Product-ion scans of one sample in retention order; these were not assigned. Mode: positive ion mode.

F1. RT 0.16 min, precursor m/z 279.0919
mz,intensity
98.972,100
149.016,15
158.988,12
159.025,85
201.037,14
219.044,18
219.080,24

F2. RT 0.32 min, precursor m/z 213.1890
mz,intensity
85.042,9
88.114,100
121.105,8
126.090,4
127.085,20
130.091,4
154.088,9
171.112,7
181.090,5
195.042,4
195.141,7
196.088,7
196.119,4
213.189,29

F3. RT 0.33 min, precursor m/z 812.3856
mz,intensity
155.070,4
173.081,4
217.107,7
261.133,2
389.179,7
433.203,16
561.249,6
605.275,6
649.301,11
667.305,2
693.329,2
777.350,20
795.355,3
812.384,100

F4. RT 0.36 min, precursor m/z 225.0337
mz,intensity
82.946,28
104.953,16
104.993,100
112.895,58
116.994,16
120.924,3
135.000,11
135.007,5
150.976,4
164.946,8
164.970,18
165.011,31
166.954,5
225.036,26

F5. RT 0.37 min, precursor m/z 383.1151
mz,intensity
120.966,12
136.940,100
202.969,36
218.943,66
284.972,49
300.946,67

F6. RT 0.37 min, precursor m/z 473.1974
mz,intensity
112.896,52
136.941,18
210.873,5
218.944,8
226.986,5
234.916,5
276.900,7
292.876,100
308.850,10
316.921,9
374.875,4
375.019,4
390.992,5

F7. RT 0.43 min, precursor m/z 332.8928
mz,intensity
136.940,100
234.917,80
332.893,34

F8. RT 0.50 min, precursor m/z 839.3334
mz,intensity
425.134,52
453.165,100
839.334,12

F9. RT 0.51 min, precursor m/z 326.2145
mz,intensity
88.114,21
147.080,2
171.114,2
205.147,2
231.167,1
241.190,2
253.112,2
266.151,3
266.159,2
291.130,3
291.154,2
291.201,5
309.229,12
326.210,100

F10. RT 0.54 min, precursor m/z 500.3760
mz,intensity
59.052,7
117.091,9
175.132,11
233.173,8
291.216,4
349.255,2
483.350,62
500.376,100

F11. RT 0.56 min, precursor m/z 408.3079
mz,intensity
213.161,4
229.159,4
267.210,3
277.189,4
309.245,3
309.262,4
319.240,9
337.252,25
348.220,4
354.141,3
355.261,100
373.272,59
391.281,12
408.307,68

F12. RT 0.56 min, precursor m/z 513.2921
mz,intensity
99.092,18
119.086,5
124.991,8
185.010,8
215.037,4
233.046,7
259.066,10
379.110,4
415.205,10
437.195,11
453.160,100
453.232,25
455.164,19
513.290,45

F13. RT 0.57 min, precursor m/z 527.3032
mz,intensity
112.895,4
113.072,4
113.108,3
453.164,100
467.229,5
527.310,20

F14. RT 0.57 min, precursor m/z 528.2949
mz,intensity
119.085,32
133.085,8
135.077,11
281.139,8
327.196,17
415.207,74
453.163,15
454.168,25
468.117,5
468.137,10
493.370,12
511.339,5
511.378,14
528.290,100

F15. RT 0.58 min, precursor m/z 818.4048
mz,intensity
119.085,11
281.137,6
387.178,27
404.204,15
415.208,100
432.235,48
818.403,25

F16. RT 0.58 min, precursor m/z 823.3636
mz,intensity
409.159,23
437.191,100
823.358,29

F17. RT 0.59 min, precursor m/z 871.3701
mz,intensity
453.164,11
454.168,26
455.166,82
456.168,100
457.171,58
871.370,50

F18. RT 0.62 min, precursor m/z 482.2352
mz,intensity
119.084,20
129.056,14
133.064,11
135.079,37
149.059,14
151.075,13
309.135,33
415.171,19
422.226,36
429.180,15
430.197,32
431.206,34
464.215,15
482.233,100

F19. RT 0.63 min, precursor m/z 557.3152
mz,intensity
143.118,100
143.154,37
229.053,7
363.127,12
372.224,5
415.217,4
437.181,9
497.204,31
504.115,4
557.318,29

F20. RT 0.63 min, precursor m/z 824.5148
mz,intensity
119.085,7
281.137,3
409.160,9
410.164,7
415.210,70
432.235,37
437.191,82
438.195,100
824.524,12

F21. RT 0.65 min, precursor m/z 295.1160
mz,intensity
79.058,3
105.071,9
127.040,4
133.064,100
145.051,3
149.021,8
165.019,4
179.138,6
221.111,5
277.104,5
277.134,4
277.213,9
295.114,65

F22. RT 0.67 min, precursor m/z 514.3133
mz,intensity
83.087,3
100.113,32
119.086,15
135.079,4
281.137,3
415.210,29
454.161,1
512.680,1
514.313,100

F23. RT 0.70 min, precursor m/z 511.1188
mz,intensity
96.922,5
97.077,23
331.131,4
434.160,6
437.191,26
450.867,3
451.156,8
452.166,18
453.164,100
494.208,23
511.122,55

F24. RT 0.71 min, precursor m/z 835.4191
mz,intensity
421.217,100
437.191,13
453.165,7
835.417,53

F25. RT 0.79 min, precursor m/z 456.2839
mz,intensity
59.063,3
88.113,67
327.204,3
439.324,11
454.727,2
456.285,100

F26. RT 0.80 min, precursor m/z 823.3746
mz,intensity
408.182,4
409.164,40
437.191,100
438.194,5
453.164,11
454.168,7
455.166,15
823.371,64

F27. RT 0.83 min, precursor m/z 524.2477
mz,intensity
331.130,13
377.094,5
387.194,9
395.100,19
433.153,9
451.163,100
507.229,8

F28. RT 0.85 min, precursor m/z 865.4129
mz,intensity
416.218,5
433.175,7
434.184,3
437.191,33
451.150,25
451.209,100
453.165,56
467.179,5
481.194,5
523.264,4

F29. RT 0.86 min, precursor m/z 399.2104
mz,intensity
119.086,22
175.016,5
199.074,3
227.046,8
235.147,8
256.964,9
283.107,4
287.068,16
299.160,7
338.968,28
339.223,4
343.128,100

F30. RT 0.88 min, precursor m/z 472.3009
mz,intensity
88.077,3
88.113,60
102.129,3
119.090,3
133.069,3
303.166,2
412.173,2
419.003,2
427.202,8
454.245,4
455.242,3
455.307,2
455.350,4
472.301,100

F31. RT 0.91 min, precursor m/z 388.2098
mz,intensity
129.057,4
157.102,7
163.074,11
175.015,15
175.104,4
185.132,6
203.146,4
221.154,7
259.076,6
315.134,41
328.079,4
371.199,67
371.312,9
388.210,100

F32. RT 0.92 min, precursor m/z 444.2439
mz,intensity
59.064,15
88.114,4
102.129,100
119.085,46
133.063,7
251.127,5
293.131,7
315.173,6
343.128,33
399.198,73
399.245,7
427.127,5
427.210,57
427.331,7

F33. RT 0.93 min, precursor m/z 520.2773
mz,intensity
88.113,25
184.073,4
217.098,4
353.178,5
438.175,3
438.198,14
447.158,3
502.314,4
503.229,100
503.305,8
520.278,92

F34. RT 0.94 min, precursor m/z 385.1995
mz,intensity
105.071,5
119.087,3
133.065,100
251.127,53
272.257,6
367.184,8
385.197,17

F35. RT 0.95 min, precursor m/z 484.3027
mz,intensity
88.114,32
100.113,8
133.067,2
133.085,2
177.111,1
251.126,3
327.199,6
385.195,1
449.352,2
467.356,4
484.303,100

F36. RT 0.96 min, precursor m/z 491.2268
mz,intensity
59.064,19
104.104,2
146.978,4
261.116,2
283.086,3
311.199,3
365.139,3
371.248,1
431.214,10
432.218,19
491.232,100

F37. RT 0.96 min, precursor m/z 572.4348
mz,intensity
89.061,2
133.085,5
177.113,2
229.219,1
230.246,27
273.234,2
371.229,1
409.170,1
415.252,13
449.142,1
455.242,1
490.287,4
555.404,11
572.431,100

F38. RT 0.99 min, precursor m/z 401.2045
mz,intensity
59.063,61
88.112,30
89.117,8
133.065,14
134.067,8
187.111,6
188.115,6
233.120,9
234.120,9
296.956,12
340.955,7
341.092,14
384.200,6
401.206,100

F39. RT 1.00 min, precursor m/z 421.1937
mz,intensity
133.068,1
157.100,1
198.957,1
240.975,1
256.963,3
256.999,4
262.992,1
300.980,3
326.046,1
338.973,5
348.114,1
361.172,1
421.194,100

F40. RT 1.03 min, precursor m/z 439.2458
mz,intensity
69.037,4
83.050,5
88.115,12
111.042,9
119.085,100
133.064,12
151.086,6
203.107,3
240.151,5
261.109,53
272.246,9
305.172,4
319.160,4
439.247,89

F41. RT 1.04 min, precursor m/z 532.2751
mz,intensity
104.106,3
121.064,2
133.084,5
165.089,3
177.112,4
233.189,6
277.217,8
321.240,3
359.212,2
403.231,17
473.200,13
515.276,2
515.357,48
532.275,100

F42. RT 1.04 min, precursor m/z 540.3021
mz,intensity
88.116,1
100.111,2
104.108,5
146.978,2
184.073,1
197.189,3
327.202,5
335.258,2
481.226,32
482.331,2
522.895,4
523.382,4
523.403,1
540.303,100

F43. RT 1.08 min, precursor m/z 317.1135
mz,intensity
109.099,1
180.172,1
196.918,3
196.948,2
197.047,1
236.244,1
246.232,2
256.962,11
257.009,1
264.242,3
281.246,1
282.250,12
300.261,8
317.113,100

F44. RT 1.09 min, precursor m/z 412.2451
mz,intensity
83.088,9
88.112,10
100.113,67
184.073,13
190.129,8
245.116,8
261.108,9
275.279,10
341.272,10
352.211,10
359.286,11
395.219,10
395.324,9
412.244,100

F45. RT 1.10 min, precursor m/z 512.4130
mz,intensity
71.090,2
89.058,5
104.107,5
133.084,6
177.110,5
184.072,17
239.143,4
283.172,3
327.201,37
329.258,2
415.285,2
494.318,9
495.395,10
512.411,100

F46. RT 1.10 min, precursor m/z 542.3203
mz,intensity
86.098,1
104.107,3
125.000,1
146.982,4
184.072,13
337.271,4
359.255,1
483.245,16
524.307,5
525.174,2
542.319,100

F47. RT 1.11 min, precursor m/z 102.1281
mz,intensity
58.069,2
60.048,68
60.084,32
102.129,100

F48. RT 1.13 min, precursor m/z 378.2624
mz,intensity
55.057,4
83.087,11
100.113,100
256.965,4
257.966,4
279.090,6
279.156,3
378.262,58

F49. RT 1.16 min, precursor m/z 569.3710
mz,intensity
104.108,14
105.111,3
124.999,5
184.073,100
185.076,22
551.329,45
567.533,4

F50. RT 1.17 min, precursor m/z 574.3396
mz,intensity
104.107,5
149.023,34
205.085,21
223.101,3
279.159,100
296.186,7
296.256,13
301.134,5
507.251,6
515.274,25
542.324,4
558.291,5
566.326,11
574.341,78

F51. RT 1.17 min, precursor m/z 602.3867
mz,intensity
184.073,14
526.326,5
544.336,100
602.389,17

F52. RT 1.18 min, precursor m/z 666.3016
mz,intensity
104.106,2
367.193,12
501.171,3
503.181,3
520.350,2
547.209,3
550.248,5
550.268,2
568.337,2
582.287,1
584.303,1
604.274,2
606.282,28
666.302,100

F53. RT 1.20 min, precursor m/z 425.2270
mz,intensity
85.034,6
99.046,9
133.064,100
135.084,11
141.093,14
187.105,5
233.115,22
239.147,8
249.125,6
291.156,51
338.217,5
408.153,25
408.343,13
425.233,48

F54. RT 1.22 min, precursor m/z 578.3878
mz,intensity
184.074,15
502.326,6
520.337,100
578.389,16

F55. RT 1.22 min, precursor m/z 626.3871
mz,intensity
104.107,3
184.074,9
550.326,6
566.306,4
568.337,100
626.388,13

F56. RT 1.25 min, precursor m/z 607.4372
mz,intensity
184.073,13
502.326,6
520.337,100
548.223,4
607.444,4

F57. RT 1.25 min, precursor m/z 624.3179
mz,intensity
461.199,26
483.244,30
542.317,100
564.297,14
624.314,100

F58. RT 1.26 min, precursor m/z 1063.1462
mz,intensity
184.074,1
483.244,2
484.251,2
502.330,1
507.234,1
520.336,6
521.334,1
542.312,5
543.326,3
544.338,4
623.436,1
1039.664,7
1040.677,4
1063.147,100

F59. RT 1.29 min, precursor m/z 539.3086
mz,intensity
104.108,6
162.947,1
184.072,1
240.097,1
319.194,4
337.275,3
443.261,1
455.183,7
499.212,1
502.265,1
502.326,11
509.774,5
520.339,2
539.309,100

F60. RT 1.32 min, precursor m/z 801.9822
mz,intensity
483.247,29
542.319,100
544.341,8
801.980,35

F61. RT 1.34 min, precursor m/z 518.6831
mz,intensity
146.982,27
184.074,5
313.273,39
455.187,6
459.246,100

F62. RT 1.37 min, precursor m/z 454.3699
mz,intensity
89.062,9
133.087,12
177.111,7
195.123,2
221.114,2
283.174,51
313.274,13
437.345,46
454.372,100

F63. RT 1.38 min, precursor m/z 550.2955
mz,intensity
104.106,12
119.086,8
161.020,6
447.248,5
449.150,7
483.250,10
491.273,100
507.248,6
533.248,25
533.289,5
534.295,9
542.300,10
542.322,18
550.295,34

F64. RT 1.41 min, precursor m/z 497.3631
mz,intensity
125.000,5
184.073,100
185.076,33
479.330,15

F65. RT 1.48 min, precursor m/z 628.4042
mz,intensity
104.108,3
184.073,12
496.337,22
497.342,8
552.341,5
570.353,100
628.411,21

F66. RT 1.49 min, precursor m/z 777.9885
mz,intensity
89.061,4
133.082,6
459.244,22
459.263,7
483.246,16
496.347,11
518.319,100
542.325,44
544.340,3
591.369,4
592.350,25
760.519,3
760.544,4
777.978,58

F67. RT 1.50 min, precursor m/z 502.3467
mz,intensity
104.109,2
119.084,1
133.086,1
161.018,1
209.117,1
247.203,1
291.234,2
313.270,4
319.278,1
359.205,4
399.243,2
443.272,29
485.343,15
502.348,100

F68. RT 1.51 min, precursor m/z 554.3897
mz,intensity
184.073,15
478.328,8
496.337,100
554.390,13

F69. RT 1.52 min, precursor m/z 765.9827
mz,intensity
459.246,23
518.319,100
765.982,26

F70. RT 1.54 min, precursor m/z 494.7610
mz,intensity
104.107,26
165.038,25
184.071,48
431.179,33
435.165,100
476.329,28
477.210,14
478.321,14

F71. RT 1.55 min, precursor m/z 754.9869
mz,intensity
104.106,3
184.072,7
459.249,18
478.331,6
496.337,66
518.320,100
754.982,42

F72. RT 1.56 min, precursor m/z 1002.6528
mz,intensity
478.329,1
496.337,8
510.355,1
518.321,4
991.665,24
1002.651,100

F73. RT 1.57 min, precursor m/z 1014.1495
mz,intensity
459.244,29
460.250,4
518.319,100
519.322,18
1014.147,81

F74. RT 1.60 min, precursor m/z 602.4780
mz,intensity
89.060,2
133.085,4
134.088,1
177.109,2
415.247,4
416.254,10
417.258,12
461.245,2
520.322,4
540.302,1
544.331,5
544.350,2
585.444,5
602.469,100

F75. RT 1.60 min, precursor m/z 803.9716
mz,intensity
104.107,15
457.784,3
459.242,26
485.248,3
518.315,63
534.298,6
568.329,5
773.956,81
803.971,100

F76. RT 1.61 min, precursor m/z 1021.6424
mz,intensity
104.106,5
184.070,6
475.215,9
496.342,7
497.335,6
510.349,5
518.318,52
519.323,17
523.347,4
524.361,6
534.291,100
961.494,7
1013.648,72
1017.672,9

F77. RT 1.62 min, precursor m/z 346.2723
mz,intensity
93.071,2
98.985,32
155.090,2
174.991,22
176.989,9
251.004,12
252.997,22
286.172,4
329.002,72
346.274,100

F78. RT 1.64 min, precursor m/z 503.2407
mz,intensity
104.106,6
105.069,6
105.117,5
119.084,11
131.015,10
320.284,5
400.262,6
406.352,11
406.374,4
423.388,7
443.275,5
444.274,100
478.325,6
503.237,81

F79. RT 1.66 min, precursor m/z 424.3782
mz,intensity
89.061,17
133.086,25
155.010,4
177.112,7
195.122,3
239.149,100
407.254,10
407.336,47

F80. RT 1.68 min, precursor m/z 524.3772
mz,intensity
86.097,4
104.107,22
105.111,8
125.000,5
184.073,100
185.076,44
186.077,30
341.294,4
506.349,65
522.690,4

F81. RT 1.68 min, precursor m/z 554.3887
mz,intensity
184.073,13
478.326,7
496.338,100
554.391,15

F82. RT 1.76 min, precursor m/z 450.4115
mz,intensity
88.113,56
402.226,2
433.160,12
433.221,3
450.412,100

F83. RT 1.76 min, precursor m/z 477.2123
mz,intensity
117.010,6
147.019,5
165.032,10
183.041,24
229.001,55
379.103,17
417.155,5
435.167,100
477.214,70

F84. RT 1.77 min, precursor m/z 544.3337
mz,intensity
104.108,10
146.982,5
339.289,7
485.261,85
544.333,100

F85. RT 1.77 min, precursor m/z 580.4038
mz,intensity
184.073,11
504.342,7
522.353,100
580.406,13

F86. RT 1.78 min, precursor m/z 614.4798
mz,intensity
89.061,4
133.087,11
177.113,7
221.138,2
265.164,1
327.201,2
371.226,2
415.253,45
597.453,6
614.479,100

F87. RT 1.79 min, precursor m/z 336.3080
mz,intensity
89.061,23
133.087,9
151.097,100
319.284,55

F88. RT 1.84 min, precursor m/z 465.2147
mz,intensity
119.085,11
131.087,5
197.076,7
220.124,36
223.147,11
225.067,5
235.147,100
237.163,25
259.012,6
281.108,9
299.121,8
313.137,12
331.144,46
465.218,26

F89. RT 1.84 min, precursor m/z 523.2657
mz,intensity
59.063,5
86.097,4
104.107,21
105.111,7
124.999,5
184.073,100
185.076,27
340.292,5
505.346,63
521.695,4
523.267,20

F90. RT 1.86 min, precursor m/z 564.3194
mz,intensity
100.114,14
119.086,4
133.065,3
220.124,5
223.148,4
235.147,33
237.163,7
279.123,2
313.134,5
331.144,19
413.192,6
465.216,15
547.266,11
564.319,100

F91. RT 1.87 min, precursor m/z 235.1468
mz,intensity
57.071,4
179.106,13
189.065,8
190.080,6
205.099,33
219.117,8
220.123,100

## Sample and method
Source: Rattus norvegicus
Material: plasma
Treatment: untrained control
Time: 14 week of age
Strain: low capacity runner (LCR)
Method: RP LC-QTOF
Sex: Male
Data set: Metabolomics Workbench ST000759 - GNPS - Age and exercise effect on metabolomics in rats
